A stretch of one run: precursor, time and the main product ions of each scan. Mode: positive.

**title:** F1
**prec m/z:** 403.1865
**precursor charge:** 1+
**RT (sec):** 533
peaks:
367.1880: 999, 371.1807: 720, 149.0948: 696, 133.1000: 667, 255.0995: 667, 147.1152: 606, 385.2352: 587, 359.2155: 561, 385.1973: 556, 95.0847: 542,
137.0953: 507, 207.1362: 507, 109.1003: 496, 357.2417: 493, 123.0795: 491, 175.1100: 483, 177.0899: 479, 147.0796: 450, 343.1869: 445, 231.1375: 444,
171.1148: 440, 215.1420: 439, 107.0843: 439, 311.1615: 437, 121.1000: 432, 269.1530: 430, 329.1740: 426, 159.1156: 424, 187.1101: 422, 217.1205: 412,
189.1265: 406, 293.1522: 402, 151.0742: 401, 81.0691: 392, 191.1053: 389, 135.0794: 387
//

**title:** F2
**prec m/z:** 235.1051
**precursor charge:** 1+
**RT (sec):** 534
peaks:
235.1045: 999, 151.0379: 466, 111.0527: 171, 152.0411: 9
//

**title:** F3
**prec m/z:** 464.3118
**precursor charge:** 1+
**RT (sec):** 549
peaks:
464.3112: 999, 428.3346: 910, 325.2720: 150, 254.1140: 36, 200.1272: 36, 385.2903: 30, 429.3377: 29, 100.1113: 28, 97.0640: 21, 144.1011: 12
//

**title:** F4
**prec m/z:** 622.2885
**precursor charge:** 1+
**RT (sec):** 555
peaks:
524.3101: 999, 622.2850: 356, 506.3000: 214, 604.2739: 106, 184.0720: 73, 488.2886: 66, 432.2638: 45, 156.1007: 44, 586.2640: 38, 530.2383: 32,
450.2757: 17, 144.0650: 15, 452.3122: 14, 550.2840: 13, 542.3212: 13, 470.3245: 11
//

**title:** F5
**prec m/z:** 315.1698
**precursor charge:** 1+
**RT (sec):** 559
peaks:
315.1690: 999, 170.0848: 639, 154.1078: 348, 186.1641: 33, 116.9733: 24, 181.0859: 20, 283.1126: 19, 297.1831: 16, 115.9670: 14, 114.9606: 12,
251.0569: 11, 153.1018: 10, 255.1729: 8, 216.1562: 8, 247.1673: 7, 283.1431: 7, 283.1683: 7
//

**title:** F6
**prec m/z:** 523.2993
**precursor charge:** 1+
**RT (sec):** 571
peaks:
523.3008: 999, 443.3322: 456, 323.0850: 222, 184.0721: 28, 381.2980: 25, 341.0964: 21, 505.2871: 18, 95.0851: 17, 425.3201: 17, 355.2788: 13,
135.0797: 11, 117.0540: 9, 83.0028: 8, 125.0955: 7, 133.1006: 7, 201.1265: 7, 195.0014: 7, 201.0895: 7, 178.1940: 7, 107.0852: 7,
123.0805: 7, 453.2376: 7, 238.9520: 7, 373.3529: 6, 69.0696: 6, 121.1007: 6, 281.1143: 6, 225.1275: 6, 123.1156: 6, 215.0724: 6,
149.0947: 5, 95.0780: 5, 185.0778: 5
//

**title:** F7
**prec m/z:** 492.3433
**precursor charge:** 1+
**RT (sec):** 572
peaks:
492.3421: 999, 456.3657: 898, 457.3687: 156, 353.3028: 124, 254.1137: 43, 200.1272: 40, 100.1113: 26, 354.3072: 19, 97.0638: 18, 413.3222: 14,
55.0178: 10
//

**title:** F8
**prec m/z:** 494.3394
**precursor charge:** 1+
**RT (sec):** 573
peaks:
494.3418: 999, 456.3658: 857, 184.0721: 205, 458.3748: 134, 353.3032: 115, 256.0931: 81, 104.1060: 66, 200.1268: 36, 414.3262: 34, 86.0961: 32,
124.9992: 28, 100.1115: 28, 256.1126: 27, 238.0823: 25, 97.0642: 20, 292.0937: 18, 195.0014: 10, 197.0207: 10, 95.0851: 9, 355.3106: 9,
211.9683: 9
//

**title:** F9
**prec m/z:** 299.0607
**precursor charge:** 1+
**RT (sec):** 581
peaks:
281.1885: 999, 281.1499: 886, 239.1430: 841, 95.0852: 833, 239.1793: 793, 109.1009: 773, 129.0547: 770, 225.1273: 739, 253.1583: 723, 253.1952: 665,
81.0699: 624, 243.1378: 615, 267.1750: 610, 111.0438: 610, 239.1069: 591, 133.1007: 560, 185.1315: 549, 229.1221: 530, 183.1161: 525, 243.1007: 524,
271.1687: 511, 221.1327: 509, 157.1009: 484, 257.1539: 484, 225.1629: 479, 211.1112: 455, 85.1009: 455, 215.1075: 448, 145.1013: 446, 173.0966: 441,
161.0957: 426, 163.1110: 420, 71.0854: 418, 121.1006: 414, 211.1482: 411, 171.1171: 410
//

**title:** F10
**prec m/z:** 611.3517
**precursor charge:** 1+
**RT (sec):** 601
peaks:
611.3541: 999, 531.3839: 741, 411.1372: 396, 262.2516: 102, 469.3486: 94, 593.3439: 55, 367.1107: 46, 323.0846: 43, 470.4308: 33, 513.3696: 29,
487.3526: 25, 184.0724: 22, 399.3026: 21, 443.3295: 21, 505.2882: 20, 449.2089: 18, 551.2567: 16, 255.2330: 14, 438.3677: 14, 157.0984: 14,
105.9012: 14, 425.3218: 14, 279.0605: 13, 145.1007: 13, 181.0841: 13, 131.0846: 13, 419.1947: 13, 341.1714: 12, 228.0466: 12, 81.0692: 12,
576.7674: 12, 147.0792: 11, 85.0573: 11, 72.8980: 11
//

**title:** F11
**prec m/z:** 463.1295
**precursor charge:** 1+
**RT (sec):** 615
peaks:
163.1110: 999, 109.1009: 974, 119.0853: 956, 445.3264: 916, 145.1009: 909, 149.1326: 892, 213.1270: 865, 95.0852: 840, 159.1164: 783, 107.9669: 685,
147.1161: 660, 195.1156: 613, 173.0964: 591, 149.0958: 589, 133.1011: 579, 135.1158: 574, 121.1010: 566, 97.1006: 539, 113.9339: 528, 69.0695: 520,
138.0179: 513, 437.4197: 506, 427.2352: 506, 261.1436: 504, 121.0639: 478, 129.8254: 476, 305.1908: 463, 393.2028: 458, 289.2180: 458, 150.9683: 453,
111.1171: 449, 87.0519: 448, 175.1479: 447, 367.3640: 439
//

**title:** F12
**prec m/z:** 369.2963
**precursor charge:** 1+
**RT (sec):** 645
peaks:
369.2958: 999, 369.1143: 137, 368.4233: 118, 369.4261: 67, 368.1101: 6
//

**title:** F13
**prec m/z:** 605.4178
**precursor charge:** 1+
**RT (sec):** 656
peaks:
545.2520: 999, 546.2551: 360, 573.2466: 224, 574.2496: 83, 459.2152: 48, 227.1993: 18, 513.2258: 18, 605.4118: 17, 485.2312: 17, 255.2306: 16,
460.2197: 15, 256.2345: 14, 514.2286: 12, 517.2589: 12, 529.2589: 11, 486.1914: 11, 228.2031: 11, 499.2107: 10
//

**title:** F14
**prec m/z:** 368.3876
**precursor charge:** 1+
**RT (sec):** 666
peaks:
368.3866: 999, 88.0751: 6
//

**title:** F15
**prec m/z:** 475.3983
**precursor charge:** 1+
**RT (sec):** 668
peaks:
149.0215: 999, 109.0999: 915, 95.0844: 879, 363.1674: 775, 123.1158: 715, 83.0849: 674, 292.7391: 577, 265.1584: 523, 121.1001: 515, 137.1310: 492,
248.0986: 465, 240.0745: 453, 348.8227: 448, 120.1428: 438, 149.1321: 431, 72.0596: 409
//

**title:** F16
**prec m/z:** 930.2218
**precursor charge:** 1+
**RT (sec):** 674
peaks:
930.2226: 999, 405.2174: 55, 796.4384: 45, 371.9876: 44, 560.8964: 44, 796.5682: 44, 105.9084: 43, 318.2423: 41, 86.1184: 41, 777.2343: 41,
891.3112: 41, 185.2249: 40, 298.8785: 40, 470.0078: 39, 250.1828: 38, 86.9187: 37, 213.8074: 36, 61.0533: 34
//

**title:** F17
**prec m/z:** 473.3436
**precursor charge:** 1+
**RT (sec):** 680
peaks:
473.3420: 999, 473.1908: 175, 472.2291: 8
//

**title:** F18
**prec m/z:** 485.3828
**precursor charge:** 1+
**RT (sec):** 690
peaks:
485.3817: 999, 185.0285: 356, 167.0181: 134, 171.0130: 64, 169.0335: 54, 153.0025: 19, 251.1120: 17, 221.1007: 16, 155.0181: 15, 233.1006: 14,
151.0231: 14, 183.0491: 12, 239.1128: 9, 401.2902: 7, 419.2986: 7, 203.0910: 7, 194.0293: 6
//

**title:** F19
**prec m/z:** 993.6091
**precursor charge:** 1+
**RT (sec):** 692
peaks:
993.6052: 999, 481.2744: 192, 535.3198: 164, 313.2345: 100, 681.3781: 88, 735.4254: 50, 536.3214: 44, 201.1109: 37, 482.2746: 36, 401.2126: 35,
736.4237: 20, 609.7576: 16, 203.9158: 15, 682.3761: 15, 649.7050: 14, 702.8423: 14, 545.7848: 14, 172.9974: 13, 337.7375: 13, 585.3177: 13,
211.1114: 13, 111.0425: 13, 625.7875: 13, 317.3238: 13, 93.9836: 13, 72.0447: 12, 71.0510: 12, 67.0643: 12, 61.0886: 12, 176.9395: 12,
72.9822: 11, 203.1441: 11
//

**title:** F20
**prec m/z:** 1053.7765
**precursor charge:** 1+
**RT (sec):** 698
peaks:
1053.7732: 999, 1020.0288: 27, 371.1606: 27, 197.2237: 27, 923.9911: 26, 577.2744: 23, 620.5439: 23, 506.0414: 23, 177.1613: 22, 1024.7218: 22,
94.8747: 22, 624.1454: 22, 59.9580: 21, 386.6842: 21, 123.0537: 21, 320.9689: 21, 167.8197: 21, 58.9870: 20, 50.0419: 20
//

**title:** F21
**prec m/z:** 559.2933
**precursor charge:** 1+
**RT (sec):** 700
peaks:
559.2921: 999
//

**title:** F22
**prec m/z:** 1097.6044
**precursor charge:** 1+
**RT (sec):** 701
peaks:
560.2933: 999, 561.2968: 606, 559.2899: 561, 1027.6697: 33, 993.7720: 31, 164.0914: 30, 1093.3473: 30, 102.8758: 29, 121.1420: 29, 183.8694: 28,
159.9420: 28, 276.9754: 28, 361.3161: 26, 364.3902: 25
//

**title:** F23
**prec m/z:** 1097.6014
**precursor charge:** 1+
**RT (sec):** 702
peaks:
560.2946: 999, 559.2910: 518, 561.2972: 513, 460.1646: 15, 1037.2628: 14, 103.0308: 14, 87.1107: 13, 104.0521: 13, 668.9325: 13, 512.9296: 13,
294.3321: 13, 122.9876: 13, 733.5242: 13, 943.2429: 13, 65.0741: 13, 113.0783: 13, 322.8746: 13, 495.2587: 13, 55.0177: 12, 231.0068: 12,
155.1635: 12, 56.9678: 12, 191.7763: 12, 332.8405: 12, 179.9317: 12, 267.3103: 12, 237.9921: 12, 165.0397: 12, 185.0279: 12, 168.8014: 12,
101.8926: 11, 75.9749: 11
//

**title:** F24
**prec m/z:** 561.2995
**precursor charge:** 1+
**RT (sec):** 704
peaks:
561.2999: 999, 379.1987: 113, 196.9964: 72, 448.4056: 15, 262.3001: 13, 367.2495: 13, 341.6806: 13, 167.0080: 13, 113.0699: 13, 284.1301: 13,
124.0152: 12, 166.8306: 12, 185.8766: 12, 192.9749: 12, 421.8636: 11, 207.9285: 11, 211.2536: 11, 113.1439: 11
//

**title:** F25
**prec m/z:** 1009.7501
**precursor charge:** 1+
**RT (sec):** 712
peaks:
1009.7457: 999, 594.9090: 15, 224.8108: 15, 205.7561: 15, 80.9352: 14, 951.6421: 14, 151.0128: 14, 157.9659: 14, 106.0307: 14, 513.2045: 13,
368.2893: 13, 566.8726: 13, 909.3094: 13, 522.9691: 13, 253.0308: 12, 61.0187: 11
//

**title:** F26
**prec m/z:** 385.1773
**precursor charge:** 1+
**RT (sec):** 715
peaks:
385.1765: 999, 385.2903: 129
//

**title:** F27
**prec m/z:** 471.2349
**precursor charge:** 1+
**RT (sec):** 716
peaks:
471.2336: 999, 386.1795: 205, 142.9380: 26, 413.2060: 9, 427.2047: 8, 224.0427: 5, 133.1178: 5, 177.8539: 5, 71.9496: 5
//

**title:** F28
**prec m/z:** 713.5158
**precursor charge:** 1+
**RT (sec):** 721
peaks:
385.1762: 999, 351.1920: 588, 601.4745: 43, 113.0709: 39, 289.8698: 22, 322.2928: 21, 327.1794: 21, 173.8328: 21, 316.1417: 20, 288.8006: 19,
410.9752: 19, 696.5212: 19, 119.8820: 19, 118.0455: 18, 446.7856: 18, 67.9742: 18, 697.5145: 17
//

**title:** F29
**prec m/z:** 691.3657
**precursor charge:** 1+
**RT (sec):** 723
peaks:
691.3640: 999, 571.4145: 35, 169.0473: 20, 435.2684: 13, 463.3018: 13, 518.3884: 12, 516.0728: 11, 449.2837: 10, 188.9125: 9, 360.3226: 8,
551.7712: 8, 490.3550: 7, 426.8813: 7, 211.8005: 7, 456.4048: 7, 447.2998: 7, 182.8378: 7, 630.7982: 7, 152.0109: 7, 92.9531: 7,
323.8939: 6, 497.0462: 6, 111.8750: 6, 135.9901: 6, 80.0689: 6
//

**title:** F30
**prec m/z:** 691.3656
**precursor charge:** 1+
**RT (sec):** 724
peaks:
691.3572: 999, 571.4149: 43, 518.3860: 28, 490.3550: 26, 183.0628: 21, 463.3001: 21, 169.0471: 19, 489.3546: 19, 433.2506: 18, 434.2554: 16,
523.4709: 14, 323.0842: 14, 509.4508: 11, 504.3709: 10, 210.7979: 10, 477.3157: 10, 323.8020: 10, 435.2666: 9, 79.0923: 9, 354.1919: 9,
620.8540: 9, 543.0743: 9, 230.9096: 9, 320.3995: 9, 215.2728: 9, 62.9556: 9, 187.1319: 9, 477.0926: 8, 75.9767: 8, 65.9497: 8,
212.7842: 8, 93.0176: 8, 65.9373: 8, 61.9447: 7
//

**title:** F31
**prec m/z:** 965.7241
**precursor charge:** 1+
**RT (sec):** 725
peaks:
965.7220: 999, 773.2058: 15, 482.5273: 11, 665.2782: 11, 311.1049: 11, 109.9792: 11, 612.3503: 11, 116.0577: 11, 493.1818: 10, 786.9946: 10,
112.9780: 10, 750.0768: 10, 272.9135: 10, 92.1105: 10
//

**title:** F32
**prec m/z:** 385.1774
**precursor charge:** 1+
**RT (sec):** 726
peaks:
385.1770: 999, 385.2906: 111
//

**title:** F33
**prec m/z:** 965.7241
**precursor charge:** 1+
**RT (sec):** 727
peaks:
965.7200: 999, 604.3939: 21, 310.2818: 15, 354.7152: 12, 72.0079: 11, 163.1863: 11, 601.1859: 11, 469.8106: 10, 158.8525: 10, 156.1657: 9,
144.9606: 9, 310.8315: 9, 139.9918: 9, 135.1789: 9, 687.6965: 9, 124.0899: 8, 79.0126: 8, 61.9287: 8
//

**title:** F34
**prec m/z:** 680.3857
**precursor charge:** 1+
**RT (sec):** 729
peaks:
680.3806: 999, 483.2593: 465, 137.0129: 36, 333.1535: 34, 311.0746: 34, 323.2583: 34, 356.3352: 34, 437.8430: 32, 89.0513: 31, 528.5367: 31,
56.9017: 27, 66.0034: 25
//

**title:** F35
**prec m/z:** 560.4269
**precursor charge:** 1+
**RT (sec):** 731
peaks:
560.4211: 999, 334.2368: 157, 352.2508: 84, 457.3878: 44, 150.0918: 42, 75.0979: 42, 379.0861: 41, 387.3900: 41, 470.5045: 40, 123.1287: 40,
459.5173: 40, 81.0881: 39, 308.7929: 39, 378.1637: 39, 56.9692: 38, 159.8474: 38, 301.2442: 37, 387.9806: 37
//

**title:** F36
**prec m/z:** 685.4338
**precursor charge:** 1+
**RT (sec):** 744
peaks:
685.4314: 999, 671.4071: 7, 670.4006: 6
//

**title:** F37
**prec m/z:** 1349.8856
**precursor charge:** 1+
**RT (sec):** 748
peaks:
686.4365: 999, 685.4330: 616, 687.4372: 517, 296.7260: 106, 1338.2677: 70, 722.7901: 69, 394.9041: 68, 212.0248: 67, 1127.5204: 67, 1148.0671: 64,
766.1221: 62, 79.0370: 62, 372.2046: 61, 538.2806: 59, 79.9758: 53
//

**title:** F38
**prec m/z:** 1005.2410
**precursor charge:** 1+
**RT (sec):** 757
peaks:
1005.2372: 999, 1003.2148: 22, 791.6389: 14, 523.3605: 11, 172.9193: 11, 740.8502: 11, 311.7918: 11, 990.2158: 10, 126.0614: 10, 322.9941: 10,
726.1418: 10, 453.8271: 10, 488.2389: 10, 354.7409: 10, 185.8596: 9, 493.1531: 9, 64.9446: 9, 200.9047: 9, 105.9496: 8
//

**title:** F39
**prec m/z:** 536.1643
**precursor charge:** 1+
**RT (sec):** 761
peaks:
299.0603: 999, 167.0547: 297, 281.0495: 221, 344.9749: 215, 149.0442: 196, 415.0344: 143, 359.0269: 139, 239.0937: 96, 91.0567: 79, 223.0630: 67,
221.0831: 51, 225.0424: 37, 322.0755: 30, 190.0713: 28, 114.0729: 28, 367.9910: 24, 355.0699: 24, 341.0182: 24, 326.9676: 17, 283.0300: 15
//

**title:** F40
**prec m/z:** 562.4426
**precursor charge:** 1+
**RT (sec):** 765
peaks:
562.4470: 999, 334.2334: 210, 348.2468: 32, 320.2174: 18, 324.9457: 17, 434.3687: 13, 127.9169: 13, 182.8378: 12, 259.0678: 11, 123.9636: 11,
283.3314: 11, 93.9778: 10, 124.0144: 10, 476.8255: 10, 61.0141: 10
//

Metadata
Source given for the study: environmental samples
Mass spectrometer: LTQ Orbitrap Elite
Material: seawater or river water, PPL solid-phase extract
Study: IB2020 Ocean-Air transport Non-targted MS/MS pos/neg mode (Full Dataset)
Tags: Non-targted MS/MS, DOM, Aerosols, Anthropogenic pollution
